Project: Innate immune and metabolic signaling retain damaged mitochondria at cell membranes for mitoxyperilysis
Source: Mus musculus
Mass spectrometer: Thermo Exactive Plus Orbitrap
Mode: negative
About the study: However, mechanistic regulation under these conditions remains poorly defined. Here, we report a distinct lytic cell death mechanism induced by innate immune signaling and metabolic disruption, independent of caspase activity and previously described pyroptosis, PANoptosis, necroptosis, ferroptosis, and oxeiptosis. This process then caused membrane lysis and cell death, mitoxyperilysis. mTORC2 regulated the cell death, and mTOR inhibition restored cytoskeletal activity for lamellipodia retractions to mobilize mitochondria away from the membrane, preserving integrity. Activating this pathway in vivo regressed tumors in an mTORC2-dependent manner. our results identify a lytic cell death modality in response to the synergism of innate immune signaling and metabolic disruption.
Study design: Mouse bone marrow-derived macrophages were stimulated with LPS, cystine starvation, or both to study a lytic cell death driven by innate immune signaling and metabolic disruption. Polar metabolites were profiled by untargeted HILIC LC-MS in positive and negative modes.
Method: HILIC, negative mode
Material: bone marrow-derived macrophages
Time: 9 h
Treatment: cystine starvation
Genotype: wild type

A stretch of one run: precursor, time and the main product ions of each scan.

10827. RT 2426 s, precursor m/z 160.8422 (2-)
160.842 , 100;
160.893 , 2;
160.914 , 1

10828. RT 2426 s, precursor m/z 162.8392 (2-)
162.839 , 100;
119.050 , 2

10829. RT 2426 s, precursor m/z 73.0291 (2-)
73.029 , 100;
61.579 , 1;
68.330 , 1;
50.534 , 1

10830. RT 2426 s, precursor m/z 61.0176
61.018 , 100;
60.988 , 7;
60.993 , 3

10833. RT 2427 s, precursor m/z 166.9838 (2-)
166.984 , 100;
148.973 , 90;
138.953 , 6;
184.995 , 5

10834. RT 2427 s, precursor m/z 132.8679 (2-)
115.004 , 100;
132.868 , 87;
71.013 , 46;
72.993 , 14;
89.024 , 7;
59.013 , 4

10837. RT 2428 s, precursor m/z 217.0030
59.013 , 100;
174.993 , 42;
217.003 , 7

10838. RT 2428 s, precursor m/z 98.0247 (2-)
98.025 , 100;
91.633 , 1;
118.629 , 1;
87.144 , 1;
53.931 , 1;
76.581 , 1;
77.279 , 1;
87.974 , 1;
64.811 , 1;
112.641 , 1;
77.726 , 1;
90.680 , 1;
74.162 , 1;
78.672 , 1;
56.180 , 1;
58.852 , 1;
62.276 , 1;
55.878 , 1;
75.199 , 1

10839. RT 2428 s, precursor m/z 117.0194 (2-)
73.029 , 100;
117.019 , 25;
99.009 , 10

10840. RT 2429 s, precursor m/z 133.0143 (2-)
115.004 , 100;
71.013 , 48;
133.014 , 42;
72.993 , 11;
89.024 , 7

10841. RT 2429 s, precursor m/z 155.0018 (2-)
172.958 , 100;
113.061 , 42;
111.045 , 29;
111.082 , 25;
158.853 , 24;
90.648 , 24;
92.576 , 24;
91.633 , 23;
173.612 , 22;
78.969 , 22;
109.457 , 21;
146.733 , 21;
96.265 , 20;
116.470 , 20;
109.066 , 20;
89.700 , 20;
133.786 , 19;
91.270 , 19;
64.858 , 18;
57.839 , 18;
88.977 , 18;
55.612 , 17;
96.970 , 16;
53.204 , 16;
57.080 , 16;
56.376 , 15

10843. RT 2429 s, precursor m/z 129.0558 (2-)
129.056 , 100;
59.013 , 57;
111.045 , 36;
57.034 , 35;
85.066 , 32;
85.029 , 9;
83.050 , 6;
125.315 , 5;
94.155 , 5;
87.924 , 5;
93.697 , 4;
136.168 , 4;
135.732 , 4;
86.540 , 4;
62.026 , 4;
53.067 , 4;
59.847 , 4;
78.759 , 4;
51.057 , 3

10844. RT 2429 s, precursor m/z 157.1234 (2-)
157.123 , 100;
113.097 , 10;
97.066 , 9;
139.077 , 8;
59.013 , 6;
75.008 , 3;
111.082 , 2;
114.989 , 2;
57.034 , 2;
147.462 , 2;
83.072 , 2;
169.771 , 2;
66.785 , 2;
154.196 , 2;
104.733 , 2;
100.285 , 2;
166.574 , 2;
91.795 , 2;
97.456 , 2;
68.337 , 1;
61.244 , 1

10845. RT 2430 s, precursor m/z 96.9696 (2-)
78.959 , 100;
96.970 , 24

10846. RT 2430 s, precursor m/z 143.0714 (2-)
143.071 , 100;
99.082 , 45;
125.061 , 39;
59.013 , 27;
57.034 , 14;
73.029 , 13;
99.045 , 11;
97.066 , 11;
83.050 , 10;
157.009 , 7;
163.535 , 7;
82.201 , 6;
74.083 , 6;
76.062 , 6;
95.086 , 6;
106.100 , 6;
65.729 , 6;
63.594 , 6;
67.594 , 5;
71.063 , 5;
61.135 , 5;
51.904 , 5;
53.713 , 5;
56.209 , 5

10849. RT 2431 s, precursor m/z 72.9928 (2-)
72.993 , 100;
81.434 , 1;
89.019 , 1;
89.553 , 1;
75.073 , 1;
78.287 , 1;
58.080 , 1;
51.359 , 1;
63.610 , 1;
64.502 , 1;
60.511 , 1

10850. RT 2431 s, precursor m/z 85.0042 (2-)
85.004 , 100;
57.993 , 9;
64.009 , 2;
91.509 , 2;
90.302 , 2

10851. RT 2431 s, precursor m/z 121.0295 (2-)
121.030 , 100;
93.035 , 2;
91.633 , 2;
124.500 , 1;
118.305 , 1;
54.570 , 1;
79.509 , 1;
68.690 , 1;
77.572 , 1;
58.627 , 1;
65.353 , 1;
57.327 , 1

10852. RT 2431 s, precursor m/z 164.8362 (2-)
164.836 , 100;
93.034 , 2;
106.269 , 1;
172.741 , 1;
96.619 , 1;
123.759 , 1;
120.240 , 1;
88.579 , 1;
98.329 , 1;
60.056 , 1;
62.804 , 1;
72.053 , 1;
72.186 , 1;
77.341 , 1;
51.208 , 1;
63.109 , 1;
72.200 , 1

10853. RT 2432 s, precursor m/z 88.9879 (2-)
59.013 , 100;
60.993 , 66;
88.988 , 15;
91.633 , 10;
98.550 , 9;
65.275 , 8;
68.006 , 8;
99.517 , 8;
94.876 , 8;
50.304 , 7;
102.117 , 7;
66.218 , 7;
50.691 , 7;
61.841 , 7;
56.587 , 7;
55.040 , 7;
51.749 , 7

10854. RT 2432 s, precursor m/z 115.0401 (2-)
71.050 , 100;
115.040 , 62;
59.013 , 17;
71.013 , 13;
97.030 , 13

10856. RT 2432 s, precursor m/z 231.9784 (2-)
59.013 , 100;
187.989 , 8

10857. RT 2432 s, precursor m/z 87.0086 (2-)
87.009 , 100;
80.180 , 16;
58.616 , 16;
96.556 , 14;
56.559 , 14;
50.959 , 12

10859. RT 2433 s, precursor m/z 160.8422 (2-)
160.842 , 100;
160.893 , 2;
160.914 , 1

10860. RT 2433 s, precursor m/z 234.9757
59.013 , 100;
131.973 , 9;
175.963 , 7

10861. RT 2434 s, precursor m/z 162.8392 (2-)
162.839 , 100;
119.050 , 2

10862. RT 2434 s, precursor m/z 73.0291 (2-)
73.029 , 100;
75.546 , 1;
67.152 , 1;
58.138 , 1;
82.441 , 1;
67.678 , 1;
88.651 , 1;
54.911 , 1;
89.289 , 1;
50.463 , 1

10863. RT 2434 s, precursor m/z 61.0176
61.018 , 100;
60.988 , 8;
60.993 , 4

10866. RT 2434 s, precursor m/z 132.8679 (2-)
115.004 , 100;
132.868 , 84;
71.013 , 43;
72.993 , 11;
89.024 , 9;
59.013 , 4

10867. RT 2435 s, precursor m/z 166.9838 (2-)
166.984 , 100;
148.973 , 80;
138.953 , 7;
184.995 , 3
